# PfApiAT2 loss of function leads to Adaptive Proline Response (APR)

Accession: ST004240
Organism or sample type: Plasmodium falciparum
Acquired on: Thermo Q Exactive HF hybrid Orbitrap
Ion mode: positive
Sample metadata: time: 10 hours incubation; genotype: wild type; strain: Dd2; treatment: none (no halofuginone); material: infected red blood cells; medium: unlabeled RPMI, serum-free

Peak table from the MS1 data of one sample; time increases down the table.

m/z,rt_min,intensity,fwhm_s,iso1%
146.165,6.50,4.6e5,11,-
101.071,6.52,1.9e6,3,-
108.081,6.52,8.0e5,5,-
131.930,6.53,2.9e5,2,-
104.107,6.53,1.1e6,2,-
83.060,6.53,9.4e5,2,-
172.956,6.53,5.8e5,2,-
186.230,6.53,3.9e5,3,-
137.046,6.53,3.7e5,2,-
87.055,6.53,3.1e5,8,-
147.076,6.54,1.5e6,4,5
780.632,6.54,3.6e5,3,49
794.604,6.54,1.5e6,6,-
144.982,6.54,1.2e6,7,-
508.290,6.54,1.8e6,5,31
164.092,6.54,6.4e5,8,9
793.592,6.55,5.1e5,4,-
795.607,6.55,8.6e5,6,-
214.080,6.55,3.8e5,35,-
721.229,6.55,3.6e5,3,39
92.732,6.56,6.7e5,2,-
214.081,6.56,3.5e5,13,-
93.067,6.56,3.0e5,1,-
792.588,6.56,1.1e6,4,-
790.573,6.56,4.3e5,3,48
90.177,6.56,3.8e5,2,-
155.154,6.56,3.8e5,5,12
767.576,6.57,1.3e6,3,-
284.121,6.57,6.1e5,5,-
89.840,6.57,5.1e5,1,-
92.844,6.57,4.1e5,4,-
89.617,6.58,4.6e5,1,-
130.159,6.58,2.7e6,2,-
766.572,6.58,2.5e6,3,-
90.065,6.58,1.6e6,2,-
89.952,6.58,8.4e5,4,-
90.064,6.58,6.6e5,3,-
93.068,6.58,5.5e5,2,-
92.954,6.58,3.9e5,3,-
89.951,6.58,3.5e5,2,-
90.177,6.58,8.2e5,2,-
114.066,6.58,6.0e5,5,-
454.388,6.58,3.3e5,4,30
92.956,6.59,1.1e6,3,-
89.618,6.59,1.1e6,3,-
796.618,6.59,1.1e6,3,55
89.729,6.59,5.3e5,3,-
89.616,6.59,4.6e5,3,-
474.357,6.59,4.0e5,3,33
764.557,6.59,2.9e5,4,50
796.582,6.60,2.8e6,4,-
86.950,6.61,1.4e6,3,-
140.143,6.61,6.7e5,5,13
87.399,6.61,4.9e5,1,-
772.618,6.61,4.1e5,4,43
89.842,6.62,2.8e6,5,-
794.567,6.62,2.1e6,4,47
89.953,6.62,1.4e6,3,-
89.840,6.62,1.2e6,6,-
770.602,6.62,6.8e5,4,46
90.177,6.62,6.0e5,2,-
752.556,6.62,5.7e5,3,-
797.586,6.62,1.4e6,4,-
87.175,6.62,5.5e5,2,-
205.097,6.62,1.9e6,3,12
87.062,6.62,1.0e6,3,-
86.949,6.62,9.0e5,2,-
90.289,6.62,4.6e5,4,-
87.061,6.62,3.7e5,3,-
758.603,6.62,3.6e5,3,-
792.552,6.62,3.4e5,3,60
188.070,6.63,1.6e6,4,14
86.838,6.63,3.9e5,3,-
87.733,6.63,8.4e5,4,-
450.357,6.63,5.3e5,3,32
769.555,6.63,3.3e5,5,-
87.623,6.64,3.0e6,1,-
744.589,6.64,3.0e6,3,42
87.510,6.64,1.6e6,2,-
742.573,6.64,1.6e6,4,47
798.598,6.64,1.4e6,5,46
768.588,6.64,1.4e6,4,53
86.727,6.64,9.5e5,3,-
182.985,6.64,6.8e5,5,-
87.509,6.64,6.4e5,1,-
778.537,6.64,4.5e5,3,57
86.725,6.64,3.5e5,3,-
740.557,6.64,3.4e5,4,46
87.397,6.65,1.5e6,1,-
768.551,6.65,6.9e5,4,-
87.286,6.65,6.8e5,2,-
87.621,6.66,1.5e6,2,-
84.508,6.66,1.1e6,1,-
87.732,6.66,5.9e5,1,-
87.398,6.66,1.7e6,4,-
87.734,6.66,1.7e6,3,-
766.535,6.66,2.9e5,3,49
87.510,6.67,1.8e6,3,-
87.846,6.67,3.7e5,3,-
84.507,6.67,1.9e6,2,-
